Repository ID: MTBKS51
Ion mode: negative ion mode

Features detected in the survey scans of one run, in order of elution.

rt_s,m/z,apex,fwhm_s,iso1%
326,594.168,2.5e1,5,-
326,115.918,1.8e1,9,-
326,133.014,1.7e1,5,-
326,521.327,9.1e0,5,-
327,517.126,8.3e0,6,-
327,710.095,6.1e0,4,-
327,532.087,9.1e0,6,-
327,871.275,7.1e0,4,-
328,573.159,1.7e1,5,-
328,639.160,1.3e1,5,-
328,134.985,1.1e1,3,-
328,112.988,8.5e0,5,-
328,465.096,6.1e0,3,-
328,102.948,3.0e1,5,-
329,115.923,1.6e1,4,-
329,645.250,8.4e0,4,-
329,823.301,1.1e1,5,-
329,178.982,8.1e0,4,-
330,660.259,1.4e1,5,-
330,463.081,1.9e1,3,-
330,464.085,1.7e1,8,-
330,919.305,7.1e0,4,-
331,128.927,5.1e0,6,-
331,871.331,6.1e0,5,-
332,853.328,1.2e1,3,-
332,146.938,1.1e1,8,-
332,587.234,4.4e0,4,-
332,779.286,7.6e0,7,-
332,871.259,6.1e0,5,-
333,826.316,1.4e1,5,-
333,372.040,1.1e1,3,-
333,178.977,1.0e1,7,-
333,852.235,6.1e0,3,-
333,121.025,4.1e0,5,-
333,115.921,1.3e1,4,-
333,736.108,7.8e0,5,-
333,619.329,6.1e0,3,-
333,508.096,5.1e0,3,-
334,100.931,1.0e1,7,-
335,823.314,8.1e0,4,-
335,102.947,2.4e1,6,-
335,118.993,7.1e0,5,-
335,879.307,5.1e0,6,-
335,762.268,5.1e0,3,-
336,757.223,3.9e1,7,-
336,145.929,5.8e0,4,-
336,127.867,5.7e0,7,-
337,554.113,6.7e0,5,-
337,725.391,6.1e0,5,-
338,112.985,8.1e0,3,-
338,691.260,5.1e0,4,-
338,730.057,1.0e1,4,-
338,524.355,9.1e0,3,-
338,807.317,7.1e0,4,-
339,225.114,2.9e1,6,-
339,134.988,1.4e1,4,-
339,151.916,6.1e0,4,-
339,146.882,4.1e0,5,-
340,387.166,1.3e1,5,-
340,864.311,6.1e0,5,-
341,123.901,3.0e0,4,-
341,125.871,1.3e1,6,-
342,102.950,2.0e1,5,-
342,519.311,1.0e1,4,-
342,134.985,1.0e1,6,-
342,179.101,7.1e0,6,-
342,174.881,5.1e0,4,-
342,127.869,8.1e0,4,-
342,118.994,5.1e0,4,-
342,118.926,4.1e0,4,-
343,521.322,3.0e1,4,-
343,183.015,1.8e1,2,-
344,663.248,3.4e1,4,-
344,853.010,9.1e0,2,-
344,631.246,8.1e0,4,-
345,223.060,4.9e1,7,-
345,775.303,2.7e1,4,-
345,690.077,1.6e1,5,-
345,544.167,1.3e1,3,-
345,162.980,1.2e1,7,-
345,743.039,1.0e1,3,-
345,247.057,6.7e0,5,-
345,691.091,4.8e1,3,-
345,102.945,2.1e1,5,-
345,575.133,1.3e1,6,-
345,675.113,9.1e0,5,-
345,537.318,7.2e0,3,-
345,762.246,6.1e0,5,-
346,519.320,1.2e1,3,-
346,778.312,9.1e0,6,-
346,809.032,4.1e0,5,-
346,708.104,1.7e1,4,-
346,427.164,1.6e1,5,-
346,716.021,1.5e1,5,-
346,728.052,1.0e1,3,-
346,731.046,8.1e0,3,-
347,522.323,1.4e1,4,-
347,861.233,1.3e1,4,-
347,329.114,8.1e0,4,-
347,613.148,1.3e1,4,-
